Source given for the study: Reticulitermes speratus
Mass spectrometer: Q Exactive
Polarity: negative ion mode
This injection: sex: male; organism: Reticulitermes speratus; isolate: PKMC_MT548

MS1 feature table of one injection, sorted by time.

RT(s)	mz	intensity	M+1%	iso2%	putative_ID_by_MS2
2008	912.536	1.0e5	55	26
2008	980.523	5.0e4	39	-
2008	645.533	4.7e4	46	-
2019	320.886	1.4e5	-	-
2019	307.856	9.1e4	-	-
2019	410.865	7.9e4	12	-
2019	472.834	4.9e4	22	33
2019	426.839	4.7e4	-	-
2023	598.505	6.1e4	35	-
2027	764.523	6.1e4	48	-
2033	816.575	1.2e5	44	12
2037	740.523	2.4e6	45	12
2037	808.510	2.4e5	50	13
2037	824.484	1.8e5	52	21
2037	320.886	1.2e5	-	-
2037	307.856	9.8e4	-	-
2037	886.453	7.9e4	-	-
2037	870.481	4.5e4	64	-
2037	488.807	4.2e4	-	-
2040	892.471	5.7e4	53	-
2047	687.544	2.9e5	38	9
2047	788.588	4.4e4	-	-
2062	847.570	4.1e5	54	16
2062	775.596	8.3e4	51	-
2062	806.582	6.7e4	-	-
2062	888.535	4.9e4	-	-
2064	778.559	2.2e5	41	12
2066	582.509	5.9e4	-	-
2068	728.523	1.2e5	51	-
2070	788.589	6.3e4	48	-
2072	612.520	4.1e4	47	-
2073	671.549	1.5e5	-	-
2077	411.384	8.4e4	28	-
2082	863.565	2.2e5	44	16	PI 36:1, C45H85O13P [M-H]-
2082	581.372	7.0e4	40	-
2083	804.575	1.3e6	46	15
2083	872.562	1.6e5	54	12
2083	888.536	1.5e5	41	-
2083	794.546	5.2e4	61	54
2083	956.523	4.8e4	59	-
2088	582.509	1.2e5	38	-
2093	716.523	2.4e5	42	-
2093	701.559	8.0e4	39	-
2095	672.552	7.9e4	-	-
2102	830.590	5.4e6	52	16	PC 36:2, C44H84NO8P [M+HCOO]-
2102	898.577	6.0e5	53	15
2102	914.551	4.9e5	55	20
2102	341.049	3.7e5	-	-
2102	820.561	2.4e5	47	40
2102	982.537	1.2e5	61	23
2102	847.580	1.2e5	38	-
2102	960.547	1.1e5	58	17
2102	882.557	8.6e4	38	-
2102	966.565	8.5e4	47	-
2102	874.615	5.9e4	57	-
2102	998.512	5.8e4	66	-
2102	1021.516	5.4e4	36	-
2102	904.523	5.3e4	48	35
2102	1035.567	4.6e4	-	-
2102	1028.533	4.5e4	83	-
2102	976.523	4.3e4	68	-
2115	716.523	5.1e5	40	11
2115	788.543	1.7e5	-	-
2115	784.511	5.3e4	45	-
2121	818.590	4.7e5	50	11
2121	789.547	8.4e4	-	-
2122	886.578	6.1e4	38	-
2126	234.158	5.7e4	-	-
2129	872.495	2.8e5	45	15
2129	805.533	1.3e5	-	-
2129	840.510	1.2e5	36	-
2129	800.496	1.0e5	48	39
2129	910.460	1.0e5	-	-
2129	933.465	7.6e4	67	-
2129	978.449	5.0e4	-	-
2131	742.537	1.2e7	48	13
2131	810.525	1.1e6	52	16
2131	826.499	8.5e5	51	18
2131	894.487	2.3e5	51	23
2131	842.462	1.0e5	49	-
2131	888.469	1.0e5	48	47
2131	887.470	9.3e4	-	-
2131	956.456	6.5e4	69	-
2131	962.472	5.7e4	54	-
2131	1001.453	5.7e4	53	-
2131	396.991	4.9e4	-	-
2131	904.512	4.8e4	70	-
2131	947.515	4.5e4	-	-
2134	878.511	1.6e5	53	-
2134	940.482	8.7e4	-	-
2134	816.470	8.5e4	47	38
2136	911.466	5.1e4	46	-
2138	581.525	1.0e5	-	-
2138	469.780	5.3e4	-	-
2138	239.949	5.2e4	-	-
2138	557.832	4.2e4	-	-
2140	436.814	5.4e4	-	-
2140	366.905	4.4e4	-	-
2142	626.535	2.0e5	49	-
2142	616.507	4.9e4	50	-
2144	849.585	1.3e5	51	14
2152	730.539	2.4e5	49	12
2158	715.575	8.6e4	46	-
2162	626.536	2.0e5	41	11
2162	616.507	4.5e4	44	-
2178	730.539	2.2e5	52	10
2194	806.591	7.3e4	40	-
2199	610.541	7.4e4	40	-
2201	640.551	7.0e4	52	-
2208	916.568	7.7e4	63	28
2208	822.577	4.4e4	46	45
2210	832.606	8.5e5	50	14
2210	900.594	9.9e4	49	18
2214	726.543	8.4e5	46	11
2214	794.531	8.7e4	53	-
2216	744.554	2.2e5	52	-
2216	810.504	7.7e4	40	-
2220	610.541	7.9e4	44	-
2228	699.580	4.9e4	49	-
2232	728.559	1.0e5	46	-
2236	744.554	1.7e6	48	12
2236	812.542	1.7e5	44	18
2238	828.515	1.5e5	47	22
2238	896.503	4.9e4	57	-
2249	332.922	5.6e4	-	-
2261	654.567	8.2e4	41	-
2267	609.557	1.8e5	46	8
2267	758.570	6.3e4	35	-
2267	599.528	4.5e4	39	-
2269	248.960	6.4e4	-	-
2270	307.856	4.2e4	-	-
2272	770.570	4.0e4	54	-
2282	654.568	6.5e4	45	-
2296	728.559	4.6e5	49	13
2296	320.886	9.5e4	-	-
2296	394.892	9.3e4	-	-
2296	307.856	8.3e4	-	-
2296	796.547	6.3e4	41	-
2296	472.835	4.6e4	-	-
2296	812.521	4.1e4	56	-
2311	730.575	4.8e4	48	-
2332	478.853	6.2e4	-	-
2332	416.883	4.2e4	-	-
2334	709.543	1.0e5	44	-
2336	638.573	4.7e4	50	-
2347	462.879	5.0e4	-	-
2372	320.886	7.5e4	-	-
2372	307.856	5.8e4	-	-
2375	264.934	9.4e4	-	-
2379	637.588	9.5e4	53	11
2381	500.784	6.6e4	-	-
2383	348.895	7.3e4	-	-
2389	320.886	1.1e5	-	-
2389	307.856	8.8e4	-	-
2389	472.834	5.3e4	-	-
2389	488.808	4.3e4	-	-
2406	320.886	7.1e4	-	-
2406	307.856	6.0e4	-	-
2422	307.856	6.4e4	-	-
2422	471.836	4.3e4	-	-
2460	432.856	4.2e4	-	-
2471	500.784	1.3e5	-	-
2471	469.780	4.8e4	-	-
2472	557.833	5.5e4	-	-
2472	502.779	4.6e4	-	-
2473	307.856	4.2e4	-	-
2479	280.908	8.1e4	-	-
2491	307.856	1.0e5	-	-
2491	336.858	1.0e5	10	-
2491	320.886	1.0e5	-	-
2491	488.808	5.4e4	-	-
2491	472.834	4.7e4	-	-
2510	320.886	8.1e4	-	-
2510	307.856	6.7e4	-	-
2527	320.886	9.1e4	-	-
2527	307.856	7.7e4	-	-
2527	336.858	6.3e4	17	25
2544	335.862	5.8e4	-	-
2545	336.859	1.5e5	-	-
2545	307.856	1.2e5	-	-
2545	320.886	1.0e5	-	-
2545	410.866	9.8e4	-	-
2545	488.808	6.1e4	20	-
2545	472.834	5.5e4	-	-
2545	498.783	4.5e4	-	-
2545	404.846	4.3e4	-	-
2560	336.859	3.4e5	7	13
2560	307.856	2.1e5	-	-
2560	320.886	1.4e5	-	-
2560	488.807	1.1e5	-	-
2560	472.834	8.3e4	14	-
2560	340.835	7.6e4	-	-
2560	335.862	6.9e4	-	-
2560	498.784	6.4e4	-	-
2560	404.846	5.0e4	-	-
2560	504.782	4.8e4	-	-
2560	334.863	4.4e4	-	-
2560	556.795	4.4e4	-	-
2560	375.843	4.4e4	-	-
2564	500.784	4.9e4	-	-
2564	557.833	4.3e4	-	-
2573	364.869	4.9e4	-	-
2579	336.858	1.2e5	11	-
2579	320.886	1.2e5	-	-
2579	307.856	1.0e5	-	-
2579	472.834	4.8e4	21	-
2579	488.808	4.5e4	-	-
2579	498.783	4.4e4	-	-
2579	335.862	4.2e4	-	-
2595	320.886	6.5e4	-	-
2595	307.856	6.3e4	-	-
2595	336.858	5.6e4	-	-
2616	336.859	1.6e5	8	22
2616	307.856	1.3e5	-	-
2616	320.886	1.2e5	-	-
2616	426.838	7.7e4	11	-
2616	488.808	6.5e4	17	-
2616	498.783	6.1e4	-	-
2616	340.835	6.1e4	-	-
2616	472.834	5.0e4	22	-
2616	335.862	4.6e4	-	-
2616	358.851	4.6e4	-	-
2634	307.856	6.8e4	-	-
2634	336.858	5.0e4	-	-
2650	342.877	1.0e5	-	-
2650	498.783	8.5e4	-	-
2650	426.838	7.1e4	-	-
2650	556.795	4.3e4	-	-
2650	453.786	4.1e4	-	-
2652	336.858	5.2e5	10	15
2652	307.856	2.7e5	-	-
2652	482.788	2.0e5	-	-
2652	320.886	1.8e5	-	-
2652	488.807	1.5e5	9	-
2652	258.917	1.4e5	-	-
2652	340.835	1.2e5	-	-
2652	326.904	1.1e5	-	-
2652	472.834	9.2e4	-	-
2652	335.862	7.6e4	-	-
2652	504.781	7.1e4	-	-
2652	334.863	6.3e4	-	-
2652	358.851	5.9e4	-	-
2652	349.866	5.4e4	-	-
2652	375.843	4.0e4	-	-
2670	320.886	7.5e4	-	-
2670	307.856	7.0e4	-	-
2670	336.858	5.7e4	-	-
2670	498.783	4.7e4	-	-
2683	307.856	1.1e5	-	-
2683	498.783	4.8e4	-	-
2685	336.858	9.4e4	14	32
2685	320.886	8.1e4	-	-
2685	335.862	4.2e4	-	-
2685	472.834	4.1e4	-	-
2703	839.574	5.0e4	51	24
2718	320.886	8.9e4	-	-
2718	488.807	5.2e4	-	-
2718	335.862	4.5e4	-	-
2719	307.856	1.1e5	-	-
2719	498.783	6.5e4	-	-
2721	336.859	1.3e5	14	19
2732	307.856	1.0e5	-	-
2732	336.858	4.7e4	-	-
2753	498.783	5.6e4	-	-
2753	320.886	4.9e4	-	-
2795	761.596	1.0e5	52	23
2821	391.031	6.3e4	-	-
2856	336.858	4.5e5	9	16
2856	307.856	2.8e5	-	-
2856	498.783	1.4e5	11	-
2856	320.886	1.1e5	-	-
2856	340.835	1.0e5	-	-
2856	488.807	1.0e5	-	-
2856	342.877	1.0e5	-	-
2856	335.862	9.2e4	-	-
2856	350.911	8.1e4	-	-
2856	349.866	6.5e4	-	-
2856	404.846	6.2e4	-	-
2856	472.833	5.4e4	-	-
2856	358.851	4.9e4	-	-
2856	504.781	4.7e4	-	-
2856	582.745	4.1e4	-	-
2872	307.855	1.1e5	-	-
2872	232.931	4.1e4	-	-
2875	557.832	2.7e5	16	-
2875	469.780	1.8e5	15	-
2875	500.783	1.8e5	13	44
2875	383.880	6.7e4	18	-
2875	555.837	4.7e4	-	-
2877	315.892	1.2e5	-	-
2877	660.708	1.2e5	17	-
2877	299.918	1.1e5	10	-
2877	366.905	1.1e5	-	-
2877	348.859	8.6e4	-	-
2877	440.924	7.6e4	-	-
2877	356.830	7.3e4	-	-
2877	416.845	7.3e4	-	-
2877	432.819	6.3e4	-	-
2877	367.907	5.9e4	-	-
2877	350.858	4.9e4	-	-
2877	399.854	4.7e4	-	-
2877	361.889	4.1e4	-	-
2907	336.858	6.2e4	-	-
2923	336.858	5.7e4	-	-
2930	500.784	5.8e4	-	-
2940	307.856	1.3e5	-	-
2940	336.858	1.0e5	-	-
2940	320.886	4.6e4	-	-
2940	338.858	4.3e4	-	-
2959	336.858	6.7e4	-	-
3000	336.858	1.3e5	-	-
3024	489.282	4.4e4	-	-
3037	451.291	7.2e4	-	-
3044	336.858	1.0e5	-	-
3049	419.984	1.3e5	-	-
3051	377.937	4.4e4	-	-
3060	409.955	5.8e4	-	-
3072	356.830	4.5e4	-	-
3075	299.919	5.8e4	-	-
3100	615.711	4.3e4	-	-
3102	307.856	3.3e5	5	-
3102	336.858	2.7e5	11	-
3102	482.788	8.9e4	18	60
3102	335.862	7.7e4	-	-
3102	350.910	7.1e4	-	-
3102	349.867	6.6e4	-	-
3102	453.786	5.3e4	24	55
3102	334.864	4.2e4	-	-
3102	305.861	4.1e4	-	-
3118	336.858	1.3e5	-	-
3118	453.786	4.7e4	-	-
3118	494.789	4.2e4	-	-
3137	307.856	3.1e5	-	-
3137	336.858	3.1e5	8	36
3137	482.788	1.1e5	-	-
3137	335.862	7.5e4	-	-
3137	350.910	7.2e4	-	-
3137	349.867	7.0e4	-	-
3137	453.786	5.7e4	-	-
3137	326.830	4.7e4	-	-
3137	484.788	4.2e4	-	-
3137	340.835	4.1e4	-	-
3154	336.858	2.3e5	13	-
3154	349.867	7.1e4	-	-
3154	350.910	4.7e4	-	-
3154	484.788	4.2e4	-	-
3172	336.858	1.8e5	-	-
3172	335.861	6.6e4	-	-
3172	453.786	4.1e4	-	-
3188	336.858	1.7e5	-	-
3188	349.867	6.3e4	-	-
3188	453.786	4.9e4	-	-
3202	380.996	1.3e5	-	-
3206	336.858	2.1e5	-	-
3206	349.867	6.3e4	-	-
3223	336.858	2.0e5	-	-
3223	349.867	6.2e4	-	-
3223	453.786	5.0e4	-	-
3223	482.788	4.7e4	-	-
3241	336.858	1.9e5	-	-
3241	453.786	5.5e4	-	-
3243	339.199	6.4e4	-	-
3251	474.982	1.0e5	10	-
3259	307.856	3.8e5	-	-
3259	336.858	2.5e5	-	-
3259	349.867	9.0e4	-	-
3259	335.862	8.9e4	-	-
3259	453.786	7.0e4	-	-
3259	374.025	6.8e4	-	-
3259	455.786	5.7e4	-	-
3259	350.911	5.6e4	-	-
3259	305.860	4.1e4	-	-
3261	334.863	4.1e4	-	-
3324	336.858	1.2e5	-	-
3324	483.978	4.7e4	-	-
3336	424.986	6.1e4	-	-
3338	242.176	4.6e4	-	-
3360	315.964	8.0e4	-	-
3360	499.785	6.5e4	-	-
3360	455.786	5.5e4	-	-
3360	494.789	4.8e4	-	-
3362	299.960	4.7e4	-	-
3368	311.168	1.0e5	-	-
3368	661.710	6.5e4	-	-
3388	430.993	1.1e5	-	-
3395	512.834	5.3e4	-	-
3402	349.944	8.1e4	-	-
3404	436.814	8.2e4	-	-
3404	233.930	6.8e4	-	-
3410	258.916	4.2e4	-	-
3417	261.892	4.7e4	-	-
3419	323.996	5.6e5	-	-
3419	359.973	2.6e5	-	-
3419	518.235	2.6e5	27	-
3419	504.078	2.5e5	34	-
3419	462.031	2.3e5	-	-
3419	508.206	1.6e5	26	25
3419	271.921	9.9e4	-	-
3419	494.049	9.4e4	-	-
3419	656.714	7.0e4	-	-
